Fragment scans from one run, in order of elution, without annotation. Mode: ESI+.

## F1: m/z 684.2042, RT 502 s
[167.0337,311]
[225.0273,324]
[239.0799,414]
[341.0091,272]
[355.0608,643]
[359.0200,1000]
[360.0221,343]
[361.0164,240]
[429.0833,625]
[430.0860,261]

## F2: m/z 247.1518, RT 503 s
[65.9993,33]
[83.0273,32]
[107.0313,88]
[124.0604,1000]
[125.0631,75]
[148.0644,238]
[149.0655,24]
[165.0920,103]
[189.0897,25]
[230.1189,25]

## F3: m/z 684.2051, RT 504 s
[167.0334,267]
[225.0279,285]
[239.0803,353]
[299.0493,246]
[341.0063,332]
[355.0619,593]
[359.0201,1000]
[360.0196,417]
[429.0838,584]
[430.0850,339]

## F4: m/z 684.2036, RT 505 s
[225.0255,465]
[239.0803,441]
[341.0089,299]
[355.0610,546]
[356.0609,336]
[359.0202,1000]
[360.0209,433]
[361.0201,236]
[429.0823,395]
[430.0835,324]

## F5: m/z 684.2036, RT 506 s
[221.0686,323]
[225.0276,413]
[239.0776,500]
[284.9969,313]
[299.0510,298]
[355.0634,537]
[359.0188,1000]
[360.0216,358]
[361.0157,298]
[429.0837,449]

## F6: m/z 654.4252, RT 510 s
[64.9442,31]
[196.9747,35]
[377.2260,28]
[576.4407,43]
[582.4663,32]
[618.4465,1000]
[619.4512,406]
[620.4443,443]
[621.4490,106]
[654.4255,499]

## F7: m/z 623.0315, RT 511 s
[331.9438,122]
[393.9636,214]
[415.9650,115]
[455.9834,184]
[475.9871,209]
[477.9853,327]
[540.0034,864]
[541.0081,100]
[558.0169,259]
[623.0313,1000]

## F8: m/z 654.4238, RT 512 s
[377.2266,29]
[618.4476,1000]
[619.4485,387]
[620.4446,315]
[621.4446,92]
[651.5512,25]
[652.5248,21]
[654.4239,386]

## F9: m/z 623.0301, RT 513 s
[393.9633,202]
[413.9698,145]
[415.9645,151]
[455.9851,179]
[475.9863,265]
[477.9846,369]
[540.0033,982]
[541.0095,117]
[558.0158,245]
[623.0327,1000]

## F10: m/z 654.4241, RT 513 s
[377.2221,35]
[380.1685,22]
[576.4380,46]
[582.4702,27]
[618.4474,1000]
[619.4525,476]
[620.4450,388]
[621.4479,147]
[622.4460,25]
[654.4251,458]

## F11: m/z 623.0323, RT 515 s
[393.9626,198]
[413.9714,119]
[415.9648,102]
[455.9821,183]
[475.9882,211]
[477.9854,359]
[540.0038,863]
[541.0107,103]
[558.0153,290]
[623.0311,1000]

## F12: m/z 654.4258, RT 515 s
[377.2162,21]
[582.4701,31]
[618.4466,1000]
[619.4507,393]
[620.4445,423]
[621.4528,112]
[622.4379,26]
[654.4240,483]

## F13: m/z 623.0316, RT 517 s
[393.9620,227]
[413.9702,127]
[415.9655,135]
[455.9823,151]
[475.9919,151]
[477.9861,323]
[540.0037,878]
[541.0015,103]
[558.0143,289]
[623.0311,1000]

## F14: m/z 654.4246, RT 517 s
[576.4370,48]
[582.4661,37]
[618.4468,1000]
[619.4476,456]
[620.4476,423]
[621.4496,76]
[654.4249,513]

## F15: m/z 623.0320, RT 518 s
[331.9439,110]
[393.9645,152]
[413.9706,133]
[415.9692,103]
[455.9811,169]
[475.9888,152]
[477.9868,305]
[540.0040,842]
[558.0131,209]
[623.0316,1000]

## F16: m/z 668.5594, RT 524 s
[122.9784,88]
[207.9359,59]
[250.2401,59]
[311.2869,144]
[372.2445,212]
[374.2560,110]
[630.4426,83]
[631.4690,55]
[632.4527,74]
[668.5591,1000]

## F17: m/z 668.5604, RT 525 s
[122.9775,50]
[136.0126,132]
[283.2536,80]
[290.2315,50]
[311.2874,93]
[372.2426,222]
[374.2609,81]
[632.4690,56]
[666.4222,56]
[668.5615,1000]

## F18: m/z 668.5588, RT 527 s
[122.9816,60]
[136.0114,95]
[237.0940,44]
[283.2508,95]
[290.2321,62]
[311.2829,105]
[372.2412,105]
[630.4482,85]
[634.4517,68]
[668.5634,1000]

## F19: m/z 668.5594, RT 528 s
[122.9794,92]
[136.0122,100]
[283.2514,178]
[311.2779,67]
[372.2432,196]
[630.4449,66]
[632.4620,72]
[633.4650,55]
[666.4523,76]
[668.5591,1000]

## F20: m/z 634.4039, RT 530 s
[158.9429,75]
[210.1319,96]
[225.0582,85]
[239.0736,497]
[352.1652,526]
[353.1638,93]
[479.2670,267]
[575.2972,74]
[632.5415,127]
[634.4067,1000]

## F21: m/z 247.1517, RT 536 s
[107.0307,94]
[124.0611,1000]
[125.0624,81]
[148.0642,307]
[149.0715,23]
[165.0910,110]
[189.0952,41]

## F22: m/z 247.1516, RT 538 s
[107.0319,112]
[124.0608,1000]
[125.0618,58]
[148.0634,200]
[165.0914,74]
[189.0952,48]

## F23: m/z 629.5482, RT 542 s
[105.0430,33]
[225.0511,38]
[239.0689,32]
[355.0575,29]
[453.1985,28]
[479.2699,37]
[587.5063,35]
[629.5484,1000]

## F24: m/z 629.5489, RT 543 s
[158.9400,40]
[195.0798,26]
[226.9330,36]
[239.0734,72]
[349.2245,30]
[352.1641,52]
[355.0539,28]
[587.4963,56]
[627.5516,30]
[629.5493,1000]

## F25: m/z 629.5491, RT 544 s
[123.0137,28]
[196.9730,34]
[226.9357,30]
[239.0732,82]
[349.2256,27]
[352.1643,49]
[479.2628,31]
[587.5002,73]
[627.5357,27]
[629.5472,1000]

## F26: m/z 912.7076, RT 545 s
[262.1255,42]
[376.2072,51]
[489.2903,56]
[616.3945,47]
[617.3903,22]
[655.2921,25]
[912.7067,1000]

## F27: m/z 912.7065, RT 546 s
[226.9296,18]
[262.1277,83]
[376.1981,38]
[489.2908,41]
[616.3913,62]
[672.5181,33]
[785.6244,26]
[885.5746,19]
[910.6996,23]
[912.7069,1000]

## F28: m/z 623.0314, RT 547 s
[331.9428,144]
[393.9635,255]
[415.9676,124]
[455.9832,149]
[475.9876,196]
[477.9851,387]
[540.0046,983]
[541.0096,138]
[558.0167,276]
[623.0314,1000]

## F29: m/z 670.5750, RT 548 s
[120.0135,22]
[283.2494,38]
[311.2828,16]
[374.2596,391]
[375.2633,73]
[632.4581,28]
[634.4539,16]
[667.5842,16]
[668.5596,25]
[670.5758,1000]

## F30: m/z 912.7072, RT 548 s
[262.1274,66]
[263.1288,18]
[376.2060,26]
[489.2874,30]
[490.2934,22]
[616.3974,63]
[617.3996,14]
[672.5188,37]
[785.5954,26]
[912.7056,1000]

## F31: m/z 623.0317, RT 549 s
[393.9633,148]
[413.9714,133]
[415.9654,127]
[455.9806,167]
[475.9902,245]
[477.9851,349]
[540.0038,959]
[541.0043,120]
[558.0159,301]
[623.0320,1000]

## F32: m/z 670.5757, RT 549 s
[120.0150,24]
[283.2496,14]
[311.2845,17]
[374.2578,413]
[375.2626,96]
[376.2681,22]
[632.4622,19]
[634.4741,12]
[668.5649,15]
[670.5756,1000]

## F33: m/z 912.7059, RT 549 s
[262.1280,53]
[376.2029,20]
[489.2856,24]
[558.4523,16]
[559.4550,16]
[616.3937,59]
[617.3879,29]
[672.5148,20]
[785.5981,21]
[912.7075,1000]

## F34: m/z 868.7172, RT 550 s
[158.9411,34]
[441.3039,34]
[533.2498,23]
[592.2659,34]
[593.2780,40]
[594.2658,23]
[738.6171,29]
[868.7145,1000]

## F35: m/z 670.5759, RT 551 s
[120.0164,28]
[196.9721,13]
[290.2304,15]
[311.2825,19]
[374.2596,481]
[375.2626,122]
[376.2609,19]
[632.4581,15]
[668.5607,17]
[670.5754,1000]

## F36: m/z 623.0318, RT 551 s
[351.9518,111]
[393.9634,164]
[413.9679,108]
[455.9827,185]
[475.9906,165]
[477.9849,304]
[540.0040,884]
[541.0066,90]
[558.0139,301]
[623.0311,1000]

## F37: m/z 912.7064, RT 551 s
[262.1284,61]
[263.1321,17]
[376.2015,20]
[489.2917,41]
[558.4569,15]
[616.3935,48]
[617.3993,19]
[785.5938,18]
[786.6027,22]
[912.7068,1000]

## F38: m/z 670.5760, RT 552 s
[120.0147,25]
[290.2340,35]
[374.2593,630]
[375.2612,131]
[376.2645,20]
[632.4658,21]
[670.5756,1000]

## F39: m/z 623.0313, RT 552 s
[393.9641,163]
[413.9724,113]
[415.9681,119]
[455.9829,158]
[475.9907,196]
[477.9846,338]
[540.0040,896]
[541.0058,106]
[558.0165,246]
[623.0316,1000]

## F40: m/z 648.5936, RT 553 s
[97.0702,28]
[142.0998,32]
[184.1504,67]
[198.1677,118]
[212.1841,117]
[219.1931,33]
[268.2499,1000]
[269.2514,278]
[546.5563,189]
[547.5629,55]

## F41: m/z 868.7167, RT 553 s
[402.2755,33]
[441.3022,43]
[442.3021,26]
[459.3142,43]
[533.2534,45]
[592.2631,30]
[593.2770,95]
[594.2784,54]
[737.6208,50]
[868.7158,1000]

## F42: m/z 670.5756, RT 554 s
[120.0147,19]
[311.2849,15]
[374.2592,439]
[375.2623,108]
[376.2645,14]
[380.2091,12]
[390.2524,11]
[632.4745,15]
[668.5611,13]
[670.5758,1000]

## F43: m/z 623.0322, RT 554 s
[393.9637,166]
[413.9688,104]
[415.9662,91]
[455.9832,162]
[475.9893,165]
[477.9849,342]
[540.0051,820]
[541.0066,116]
[558.0143,263]
[623.0319,1000]

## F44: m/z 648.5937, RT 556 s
[125.1060,28]
[184.1519,53]
[198.1675,83]
[212.1818,77]
[219.1951,26]
[237.2072,34]
[268.2493,1000]
[269.2528,153]
[546.5582,110]
[547.5636,84]

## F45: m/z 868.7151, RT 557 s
[226.9333,28]
[441.3000,46]
[459.3137,75]
[533.2522,43]
[572.4010,58]
[592.2721,27]
[593.2781,87]
[594.2792,33]
[595.2849,30]
[868.7158,1000]

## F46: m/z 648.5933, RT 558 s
[111.0898,30]
[170.1328,30]
[184.1502,72]
[198.1666,76]
[212.1833,81]
[237.2072,33]
[268.2498,1000]
[269.2528,204]
[546.5621,151]
[547.5624,82]

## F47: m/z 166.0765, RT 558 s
[83.0295,132]
[107.0319,157]
[123.0638,112]
[124.0613,1000]
[125.0626,54]
[148.0661,46]

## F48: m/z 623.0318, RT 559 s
[331.9444,110]
[393.9641,170]
[413.9713,130]
[415.9668,120]
[455.9834,178]
[475.9893,176]
[477.9853,351]
[540.0040,945]
[558.0150,280]
[623.0316,1000]

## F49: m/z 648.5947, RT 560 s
[125.1066,45]
[142.0982,42]
[184.1509,56]
[198.1666,153]
[212.1829,115]
[268.2488,1000]
[269.2531,143]
[270.2547,46]
[546.5540,240]
[547.5576,102]

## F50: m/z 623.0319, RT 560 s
[331.9427,130]
[393.9637,242]
[413.9711,152]
[415.9667,128]
[455.9824,201]
[475.9904,222]
[477.9849,379]
[540.0045,981]
[558.0169,316]
[623.0314,1000]

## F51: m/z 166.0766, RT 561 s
[83.0288,107]
[107.0323,124]
[124.0611,1000]
[125.0598,80]
[148.0622,38]

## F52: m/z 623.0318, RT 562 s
[331.9439,123]
[393.9625,186]
[413.9707,123]
[415.9664,103]
[455.9831,157]
[475.9905,164]
[477.9857,324]
[540.0040,808]
[558.0161,260]
[623.0317,1000]

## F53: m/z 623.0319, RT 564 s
[393.9640,192]
[413.9713,116]
[415.9658,112]
[455.9814,193]
[475.9900,182]
[477.9853,331]
[540.0041,897]
[541.0078,108]
[558.0148,284]
[623.0325,1000]

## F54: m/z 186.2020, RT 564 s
[74.0633,122]
[186.2015,1000]

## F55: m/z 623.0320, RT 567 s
[393.9630,170]
[413.9699,102]
[415.9675,105]
[455.9834,142]
[475.9880,170]
[477.9854,325]
[540.0042,800]
[541.0074,97]
[558.0154,282]
[623.0313,1000]

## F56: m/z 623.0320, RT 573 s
[331.9440,105]
[393.9637,204]
[413.9712,114]
[415.9664,132]
[455.9825,153]
[475.9897,182]
[477.9856,321]
[540.0042,946]
[558.0157,275]
[623.0322,1000]

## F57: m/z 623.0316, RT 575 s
[393.9632,213]
[413.9703,124]
[415.9670,127]
[455.9826,194]
[475.9900,219]
[477.9850,355]
[540.0042,906]
[541.0068,111]
[558.0151,309]
[623.0320,1000]

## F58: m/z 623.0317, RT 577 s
[331.9433,104]
[393.9633,190]
[413.9700,128]
[455.9828,173]
[475.9897,192]
[477.9852,329]
[540.0039,878]
[541.0051,109]
[558.0154,292]
[623.0316,1000]

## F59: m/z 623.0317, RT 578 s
[331.9443,116]
[393.9641,218]
[413.9707,128]
[415.9658,130]
[455.9830,205]
[475.9899,212]
[477.9854,353]
[540.0042,918]
[558.0153,326]
[623.0317,1000]

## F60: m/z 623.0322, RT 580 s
[393.9637,242]
[413.9704,127]
[415.9666,131]
[455.9834,191]
[475.9896,222]
[477.9851,360]
[540.0040,920]
[541.0071,113]
[558.0150,310]
[623.0312,1000]

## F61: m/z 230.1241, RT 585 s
[107.0306,279]
[117.9326,82]
[118.9404,180]
[119.9463,104]
[124.0613,535]
[134.9377,76]
[148.0618,306]
[149.0589,273]
[150.9339,134]
[230.1224,1000]

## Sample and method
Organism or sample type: Moorena bouillonii
Instrument: impact HD
Study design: Crude extracts of field-collected -cultured Moorena bouillonii and related Lyngbya cyanobacteria from many tropical sites were profiled by LC-MS/MS for molecular networking. Samples include QC and analysis blanks; sites include shrimp-associated and non-associated collections.
Setting: American Samoa
Material: cyanobacterial biomass
Latitude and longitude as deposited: 14.33 S, 170.80 W
Shrimp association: shrimp
Extract: dichloromethane-methanol (2:1)
Title: Moorena bouillonii extracts
Keywords: Cyanobacterium, Moorena bouillonii
